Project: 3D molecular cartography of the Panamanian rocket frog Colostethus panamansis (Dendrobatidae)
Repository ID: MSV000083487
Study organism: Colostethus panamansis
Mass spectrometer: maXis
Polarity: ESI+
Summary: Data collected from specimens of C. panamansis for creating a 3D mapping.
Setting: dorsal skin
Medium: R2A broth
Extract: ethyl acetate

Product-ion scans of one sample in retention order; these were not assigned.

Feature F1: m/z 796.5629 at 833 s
short (below 5%):
794.4868,792.5323,544.2014,509.4433,453.2304,343.0964,311.1479,239.1244,171.0052,149.0658,137.0755
medium (5-30%):
228.2024,123.0444
tall (above 30% of base peak):
227.2001

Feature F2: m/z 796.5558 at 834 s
medium (5-30%):
794.5019,793.4844,737.7934,681.2566,619.5070,542.5248,538.3389,441.1943,337.2053,307.1556,228.2044,226.1879,199.1696
tall (above 30% of base peak):
227.1998

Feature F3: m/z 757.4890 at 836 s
medium (5-30%):
755.4412,493.2328,454.1805,343.1692,305.2472,263.2048,157.1178,155.0691,137.0539,103.0124
tall (above 30% of base peak):
228.2022,227.2031,163.1217,123.0392

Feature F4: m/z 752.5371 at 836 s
short (below 5%):
517.2474,472.3134,376.3180,255.0313,230.0615,227.1552,189.0872,163.0688,124.0437,110.1056
medium (5-30%):
255.2330,228.2005,199.1683
tall (above 30% of base peak):
227.1987

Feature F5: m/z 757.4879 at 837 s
tall (above 30% of base peak):
710.3233,603.5412,490.6530,428.6987,316.1902,307.2253,272.2045,257.1681,238.1162,237.1073,228.1990,225.0308,124.0870,123.0415

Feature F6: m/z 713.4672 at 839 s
tall (above 30% of base peak):
711.6185,711.5687,587.5566,395.1687,367.1575,339.2475,271.1134,271.0760,247.1275,233.1165,228.2025,227.1966,164.0759,131.0010

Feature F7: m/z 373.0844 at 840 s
short (below 5%):
371.0901,315.1103,269.1392,185.0441,181.0275,175.0387,165.0782,98.0815
medium (5-30%):
316.1534,257.1499,159.1116,131.0054
tall (above 30% of base peak):
315.1520

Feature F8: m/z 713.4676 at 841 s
medium (5-30%):
299.1198,161.1308,138.9032
tall (above 30% of base peak):
588.5489,587.5477,532.1464,316.1627,315.1551,229.2019,228.2033,199.1662,137.0586,131.0065,121.0664

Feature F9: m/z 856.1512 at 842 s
tall (above 30% of base peak):
431.0898,373.0928,361.0253,360.0211,357.0630,356.0689,355.0761,343.0175,315.1500,306.8683,301.0624,299.0648,285.0117,224.0617

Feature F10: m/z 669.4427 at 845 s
tall (above 30% of base peak):
667.4896,535.2805,473.2723,374.2107,360.9849,349.1990,282.9604,243.1096,227.1965,216.9249,197.1549,173.0196,144.0747,111.1204

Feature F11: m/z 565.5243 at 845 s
medium (5-30%):
504.5023,327.3373,315.1545,309.3221,300.3079,299.3055,299.2274,283.2820,281.2935,226.9494,176.0668
tall (above 30% of base peak):
311.3154,310.3108,282.2778

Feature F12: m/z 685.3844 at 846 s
tall (above 30% of base peak):
683.4766,682.2827,627.5350,619.4959,309.1573,267.1102,227.9581,218.9213,216.9166,185.0492,157.1248,137.0544,131.0075,123.0436
